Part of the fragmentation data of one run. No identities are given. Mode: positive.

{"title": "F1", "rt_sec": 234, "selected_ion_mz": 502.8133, "ions": [[177.1107, 100], [221.1343, 44], [239.1473, 49], [272.0383, 52], [280.1570, 36], [283.1741, 62], [287.1632, 50], [305.1603, 37], [309.9340, 37], [339.0812, 35], [339.9142, 36], [347.8991, 47], [373.8136, 36], [395.1668, 38], [403.8894, 38], [420.0713, 36], [424.0086, 34], [458.9265, 36]]}

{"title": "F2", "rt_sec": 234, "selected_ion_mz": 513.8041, "ions": [[177.1095, 52], [271.1365, 62], [328.6664, 54], [362.8902, 62], [368.9723, 73], [378.8446, 52], [391.1924, 100], [439.4857, 67], [463.2432, 51], [485.0014, 51], [494.2782, 51], [507.2777, 59], [507.9849, 67]]}

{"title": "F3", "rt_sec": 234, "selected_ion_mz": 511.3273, "ions": [[196.0913, 58], [199.1221, 44], [314.9561, 39], [323.9185, 45], [349.1793, 38], [391.2002, 38], [395.4881, 100], [400.9083, 50], [410.9762, 53], [424.4703, 49], [450.8414, 55], [452.1255, 48], [491.2573, 66], [491.7597, 40]]}

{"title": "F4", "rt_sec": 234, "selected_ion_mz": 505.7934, "ions": [[219.0197, 37], [224.1622, 41], [287.1433, 40], [331.1707, 47], [352.9576, 56], [377.4670, 52], [414.1942, 42], [415.2565, 36], [421.0316, 48], [424.4844, 47], [432.4871, 37], [433.4782, 54], [435.2164, 38], [442.4848, 100], [461.0193, 47], [466.9777, 42], [481.2732, 51], [487.0590, 39]]}

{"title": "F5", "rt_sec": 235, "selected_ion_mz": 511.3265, "ions": [[177.1093, 53], [219.1220, 76], [265.9579, 89], [276.9685, 72], [311.1418, 63], [317.0948, 67], [328.1674, 62], [356.0372, 57], [368.9724, 67], [377.9819, 100], [405.9150, 77], [406.9750, 64], [410.4517, 77], [424.4755, 56], [453.9446, 62], [456.2295, 77], [464.2437, 53], [498.9845, 76]]}

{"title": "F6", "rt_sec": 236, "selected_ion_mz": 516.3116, "ions": [[230.0689, 77], [292.0418, 65], [293.1180, 64], [306.0661, 73], [322.2094, 74], [325.1122, 55], [340.9851, 56], [348.9850, 91], [381.6967, 93], [386.9033, 53], [386.9838, 66], [387.9566, 57], [395.4880, 85], [398.9413, 52], [430.9861, 83], [442.4816, 68], [491.7566, 71], [513.2738, 100]]}

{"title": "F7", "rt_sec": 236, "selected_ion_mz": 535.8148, "ions": [[188.1063, 100], [189.1101, 90], [190.1070, 57], [243.1504, 81], [254.0416, 62], [336.1795, 81], [353.8903, 64], [360.0781, 54], [364.1439, 61], [365.1494, 57], [366.8844, 66], [378.4114, 66], [420.7693, 54], [435.2086, 70], [436.2205, 51], [463.2573, 99], [479.1200, 51], [513.2582, 71]]}

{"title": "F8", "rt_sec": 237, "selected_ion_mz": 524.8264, "ions": [[177.1082, 87], [189.9426, 53], [199.0924, 57], [221.1388, 72], [223.9592, 69], [265.1548, 88], [283.1825, 77], [331.1740, 72], [372.1681, 73], [377.9981, 100], [388.0527, 56], [394.3930, 70], [397.2375, 59], [426.7229, 59], [435.2135, 79], [442.9936, 54], [453.0313, 56], [507.0931, 59]]}

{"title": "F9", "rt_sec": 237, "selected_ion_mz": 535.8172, "ions": [[188.1071, 85], [201.1315, 62], [222.1430, 67], [261.1257, 78], [277.1881, 60], [292.9395, 76], [312.0074, 74], [349.1906, 72], [364.0214, 67], [368.0265, 62], [403.0018, 64], [405.0012, 73], [430.9659, 62], [435.2193, 82], [451.8656, 61], [461.9942, 73], [507.2645, 92], [523.2816, 100]]}

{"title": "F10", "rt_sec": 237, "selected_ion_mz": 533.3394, "ions": [[177.1053, 44], [193.0387, 41], [246.9104, 57], [261.1248, 52], [265.1606, 45], [305.1539, 39], [323.9815, 51], [372.9438, 41], [387.0245, 50], [394.9791, 39], [404.4836, 61], [405.9120, 48], [416.2699, 57], [431.2993, 54], [474.9283, 44], [479.3023, 60], [510.2272, 39], [513.2660, 100]]}

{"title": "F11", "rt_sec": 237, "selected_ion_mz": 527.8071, "ions": [[177.1086, 100], [199.1043, 74], [280.9732, 55], [292.8329, 78], [297.9666, 58], [303.1393, 50], [315.0388, 57], [327.0718, 72], [329.0875, 54], [352.4146, 59], [368.9252, 62], [386.4684, 78], [395.0048, 57], [424.4793, 90], [460.4993, 77], [504.3418, 54], [510.8594, 57], [525.2880, 61]]}

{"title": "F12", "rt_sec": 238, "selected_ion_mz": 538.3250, "ions": [[177.1091, 41], [261.9708, 46], [265.1713, 38], [272.8806, 37], [280.1060, 50], [328.4004, 56], [331.2162, 59], [334.8537, 39], [342.9531, 37], [370.9409, 38], [376.8977, 41], [380.1251, 52], [384.9039, 37], [401.9345, 44], [424.4718, 100], [451.5008, 73], [519.0748, 39], [535.2863, 42]]}

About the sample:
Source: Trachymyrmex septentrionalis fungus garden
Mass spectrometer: maXis
Extract: dichloromethane/methanol
Method: C18 reversed phase, ESI, maXis Q-TOF
Material: fungus garden
Project: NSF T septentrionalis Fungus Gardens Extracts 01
